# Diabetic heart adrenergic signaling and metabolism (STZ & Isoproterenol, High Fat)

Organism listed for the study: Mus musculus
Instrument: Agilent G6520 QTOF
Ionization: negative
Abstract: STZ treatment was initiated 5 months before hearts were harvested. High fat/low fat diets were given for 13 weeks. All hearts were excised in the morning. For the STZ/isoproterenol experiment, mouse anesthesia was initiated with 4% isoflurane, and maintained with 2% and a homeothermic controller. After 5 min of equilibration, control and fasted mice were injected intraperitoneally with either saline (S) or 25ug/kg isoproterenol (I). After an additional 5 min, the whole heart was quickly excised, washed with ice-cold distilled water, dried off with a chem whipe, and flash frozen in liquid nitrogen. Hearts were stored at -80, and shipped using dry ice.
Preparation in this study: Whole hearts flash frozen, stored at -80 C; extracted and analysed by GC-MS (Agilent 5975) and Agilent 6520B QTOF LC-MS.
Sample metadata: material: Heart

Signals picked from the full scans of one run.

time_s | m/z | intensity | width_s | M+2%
1889 | 212.067 | 9.0e2 | 26 | -
1889 | 241.202 | 6.7e2 | 55 | -
1890 | 171.127 | 7.5e2 | 15 | -
1890 | 120.024 | 6.6e2 | 16 | -
1890 | 325.167 | 6.4e2 | 9 | -
1891 | 197.797 | 6.5e2 | 9 | -
1893 | 130.984 | 7.6e2 | 60 | -
1893 | 487.253 | 6.7e2 | 6 | -
1894 | 330.958 | 9.0e2 | 9 | -
1894 | 318.863 | 8.2e2 | 25 | -
1895 | 202.039 | 9.0e2 | 14 | -
1895 | 265.009 | 8.5e2 | 14 | -
1895 | 302.913 | 7.1e2 | 10 | -
1896 | 274.036 | 9.7e2 | 34 | -
1896 | 430.954 | 8.5e2 | 66 | -
1896 | 396.839 | 7.7e2 | 9 | -
1896 | 637.183 | 7.0e2 | 11 | -
1896 | 380.880 | 6.8e2 | 9 | -
1898 | 214.899 | 8.8e2 | 23 | -
1899 | 327.014 | 7.6e2 | 12 | -
1899 | 1009.965 | 7.2e2 | 74 | -
1899 | 461.266 | 7.0e2 | 10 | -
1901 | 284.251 | 6.8e2 | 48 | -
1903 | 329.267 | 9.6e2 | 9 | -
1903 | 314.888 | 7.1e2 | 10 | -
1904 | 330.958 | 7.4e2 | 7 | -
1904 | 318.866 | 7.4e2 | 9 | -
1905 | 422.210 | 1.1e3 | 12 | -
1905 | 345.068 | 8.1e2 | 23 | -
1905 | 302.910 | 6.9e2 | 30 | -
1905 | 256.222 | 6.8e2 | 17 | -
1906 | 259.908 | 1.1e3 | 8 | -
1906 | 260.905 | 8.7e2 | 12 | -
1907 | 325.168 | 6.5e2 | 19 | -
1908 | 461.254 | 7.3e2 | 23 | -
1909 | 327.007 | 8.7e2 | 8 | -
1909 | 273.867 | 6.6e2 | 89 | -
1910 | 280.967 | 8.1e2 | 20 | -
1910 | 938.958 | 7.8e2 | 14 | -
1911 | 367.224 | 1.2e3 | 68 | -
1911 | 316.864 | 1.1e3 | 55 | -
1911 | 265.132 | 1.0e3 | 43 | -
1911 | 637.178 | 9.2e2 | 28 | -
1911 | 132.858 | 9.1e2 | 70 | -
1911 | 487.255 | 8.1e2 | 79 | -
1911 | 447.244 | 6.8e2 | 21 | -
1911 | 209.054 | 6.5e2 | 11 | -
1913 | 314.884 | 7.3e2 | 7 | -
1913 | 380.881 | 6.8e2 | 9 | -
1914 | 193.044 | 8.9e2 | 45 | -
1914 | 396.842 | 7.7e2 | 23 | -
1914 | 276.914 | 6.5e2 | 30 | -
1915 | 173.946 | 1.2e3 | 54 | -
1915 | 389.289 | 1.1e3 | 16 | -
1915 | 515.252 | 6.5e2 | 8 | -
1917 | 197.795 | 7.0e2 | 22 | -
1917 | 180.980 | 6.4e2 | 64 | -
1917 | 256.219 | 6.4e2 | 27 | -
1918 | 227.186 | 8.5e2 | 90 | -
1918 | 327.011 | 8.3e2 | 23 | -
1918 | 938.947 | 7.8e2 | 9 | -
1918 | 311.893 | 6.5e2 | 23 | -
1919 | 330.954 | 9.4e2 | 13 | -
1919 | 265.012 | 8.4e2 | 23 | -
1920 | 134.960 | 7.0e2 | 24 | -
1920 | 636.186 | 6.6e2 | 13 | -
1920 | 120.027 | 6.4e2 | 34 | -
1921 | 335.884 | 6.9e2 | 66 | -
1924 | 433.270 | 7.7e2 | 52 | -
1925 | 1023.319 | 6.8e2 | 77 | -
1926 | 259.906 | 1.1e3 | 23 | -
1926 | 195.798 | 7.1e2 | 10 | -
1928 | 290.049 | 9.4e2 | 13 | -
1928 | 345.071 | 8.9e2 | 13 | -
1928 | 193.041 | 8.7e2 | 21 | -
1928 | 332.898 | 7.5e2 | 71 | -
1928 | 1024.319 | 6.9e2 | 39 | -
1929 | 422.205 | 8.5e2 | 9 | -
1930 | 318.864 | 8.7e2 | 44 | -
1931 | 262.996 | 1.1e3 | 10 | -
1931 | 329.267 | 1.0e3 | 26 | -
1931 | 188.926 | 9.6e2 | 89 | -
1931 | 202.041 | 7.8e2 | 82 | -
1931 | 416.245 | 6.6e2 | 19 | -
1933 | 389.289 | 9.9e2 | 8 | -
1933 | 292.873 | 8.2e2 | 94 | -
1934 | 637.181 | 9.8e2 | 50 | -
1934 | 260.905 | 9.1e2 | 52 | -
1934 | 345.065 | 8.3e2 | 7 | -
1934 | 152.929 | 7.0e2 | 31 | -
1935 | 174.943 | 1.2e3 | 47 | -
1935 | 209.053 | 8.3e2 | 12 | -
1935 | 280.971 | 7.0e2 | 12 | -
1936 | 329.272 | 1.1e3 | 18 | -
1936 | 171.124 | 7.0e2 | 51 | -
1936 | 380.880 | 6.5e2 | 9 | -
1936 | 444.113 | 6.5e2 | 31 | -
1936 | 396.843 | 6.4e2 | 40 | -
1937 | 274.037 | 1.1e3 | 28 | -
1937 | 327.009 | 9.4e2 | 36 | -
